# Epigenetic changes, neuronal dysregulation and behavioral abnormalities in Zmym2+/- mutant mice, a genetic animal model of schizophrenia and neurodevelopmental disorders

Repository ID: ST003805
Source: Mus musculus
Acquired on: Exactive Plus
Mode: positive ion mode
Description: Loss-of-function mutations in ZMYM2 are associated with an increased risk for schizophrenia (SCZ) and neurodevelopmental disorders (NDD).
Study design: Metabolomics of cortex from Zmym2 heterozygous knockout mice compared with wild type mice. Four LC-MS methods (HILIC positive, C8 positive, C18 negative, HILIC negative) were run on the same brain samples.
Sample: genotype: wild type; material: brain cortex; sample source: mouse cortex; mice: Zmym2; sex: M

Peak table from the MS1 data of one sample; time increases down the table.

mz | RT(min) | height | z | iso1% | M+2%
469.426 | 8.55 | 1.0e5 | - | - | -
329.005 | 8.55 | 7.3e4 | - | - | -
827.512 | 8.55 | 2.9e5 | - | - | -
785.545 | 8.55 | 1.7e5 | 2 | 129 | -
898.546 | 8.55 | 1.4e5 | - | - | -
890.518 | 8.55 | 1.4e5 | - | - | -
749.038 | 8.55 | 1.3e5 | - | - | -
758.509 | 8.55 | 1.2e5 | - | - | -
512.467 | 8.55 | 1.0e5 | - | - | -
896.541 | 8.55 | 6.7e5 | - | - | -
752.536 | 8.55 | 3.6e5 | - | - | -
770.571 | 8.55 | 2.5e5 | 1 | 49 | -
940.562 | 8.55 | 2.3e5 | - | - | -
793.050 | 8.55 | 1.8e5 | - | - | -
732.623 | 8.56 | 5.1e5 | - | - | -
762.601 | 8.56 | 4.6e5 | - | - | -
746.576 | 8.56 | 3.6e5 | - | - | -
444.405 | 8.56 | 1.3e5 | - | - | -
490.426 | 8.56 | 2.0e5 | - | - | -
781.053 | 8.57 | 3.4e5 | - | - | -
795.575 | 8.57 | 2.8e5 | - | - | -
818.521 | 8.57 | 2.6e5 | 2 | 125 | -
304.285 | 8.57 | 1.7e5 | - | - | -
422.762 | 8.58 | 5.1e5 | - | - | -
897.541 | 8.58 | 3.6e5 | - | - | -
552.507 | 8.58 | 2.7e5 | - | - | -
524.558 | 8.58 | 1.5e5 | - | - | -
814.536 | 8.59 | 7.2e5 | 1 | 51 | -
741.548 | 8.59 | 2.7e5 | - | - | -
714.510 | 8.59 | 2.0e5 | - | - | -
623.503 | 8.59 | 7.0e5 | - | - | -
817.558 | 8.59 | 7.0e5 | 2 | 128 | -
551.503 | 8.59 | 6.8e5 | - | - | -
807.471 | 8.59 | 5.2e5 | - | - | -
802.477 | 8.59 | 5.0e5 | 1 | 52 | -
747.602 | 8.59 | 4.1e5 | - | - | -
317.325 | 8.59 | 4.1e5 | - | - | -
746.513 | 8.59 | 4.0e5 | - | - | -
804.517 | 8.59 | 6.8e5 | 2 | 88 | -
404.236 | 8.59 | 2.8e5 | - | - | -
515.414 | 8.60 | 5.1e5 | - | - | -
768.533 | 8.60 | 4.8e5 | - | - | -
624.506 | 8.60 | 4.5e5 | - | - | -
846.530 | 8.60 | 2.9e5 | - | - | -
747.518 | 8.60 | 2.9e5 | - | - | -
783.998 | 8.60 | 2.8e5 | - | - | -
423.264 | 8.60 | 2.8e5 | - | - | -
815.510 | 8.60 | 2.3e5 | - | - | -
550.629 | 8.61 | 2.4e5 | - | - | -
238.068 | 8.61 | 1.5e5 | - | - | -
654.332 | 8.61 | 3.5e5 | - | - | -
368.425 | 8.61 | 1.3e5 | - | - | -
865.529 | 8.62 | 4.0e5 | - | - | -
738.504 | 8.62 | 2.9e5 | - | - | -
817.052 | 8.63 | 5.5e5 | - | - | -
816.621 | 8.63 | 3.2e5 | - | - | -
822.527 | 8.63 | 4.6e5 | - | - | -
793.053 | 8.63 | 3.6e5 | - | - | -
796.028 | 8.63 | 3.3e5 | 2 | 149 | -
782.062 | 8.63 | 5.2e5 | - | - | -
792.516 | 8.63 | 4.5e5 | - | - | -
364.256 | 8.63 | 1.9e5 | - | - | -
816.551 | 8.64 | 7.1e5 | - | - | -
411.264 | 8.64 | 4.1e5 | - | - | -
823.531 | 8.64 | 3.4e5 | - | - | -
806.059 | 8.65 | 7.2e5 | - | - | -
690.545 | 8.65 | 3.8e5 | - | - | -
801.542 | 8.65 | 5.9e5 | - | - | -
567.545 | 8.66 | 4.1e5 | - | - | -
783.690 | 8.66 | 3.9e5 | - | - | -
795.568 | 8.66 | 3.0e5 | - | - | -
793.053 | 8.67 | 5.8e5 | - | - | -
873.544 | 8.67 | 5.2e5 | - | - | -
780.519 | 8.67 | 3.7e5 | - | - | -
599.505 | 8.67 | 3.5e5 | - | - | -
741.561 | 8.67 | 2.7e5 | - | - | -
802.042 | 8.67 | 5.7e5 | - | - | -
343.296 | 8.67 | 2.8e5 | - | - | -
784.028 | 8.67 | 2.1e5 | - | - | -
866.524 | 8.67 | 2.9e5 | - | - | -
602.491 | 8.68 | 4.9e5 | - | - | -
722.511 | 8.68 | 4.1e5 | - | - | -
802.548 | 8.68 | 2.6e5 | - | - | -
572.489 | 8.69 | 1.7e5 | - | - | -
439.415 | 8.69 | 1.6e5 | - | - | -
622.589 | 8.69 | 3.2e5 | - | - | -
603.496 | 8.69 | 3.1e5 | - | - | -
794.508 | 8.69 | 3.0e5 | - | - | -
817.558 | 8.69 | 2.8e5 | - | - | -
358.368 | 8.69 | 1.7e5 | - | - | -
771.515 | 8.70 | 6.0e5 | - | - | -
913.529 | 8.70 | 2.7e5 | - | - | -
819.070 | 8.70 | 2.5e5 | - | - | -
777.549 | 8.70 | 2.3e5 | - | - | -
283.263 | 8.70 | 1.0e5 | - | - | -
238.068 | 8.70 | 1.6e5 | - | - | -
425.215 | 8.70 | 1.1e5 | - | - | -
750.534 | 8.71 | 3.4e5 | - | - | -
836.541 | 8.71 | 2.2e5 | - | - | -
433.331 | 8.71 | 1.5e5 | - | - | -
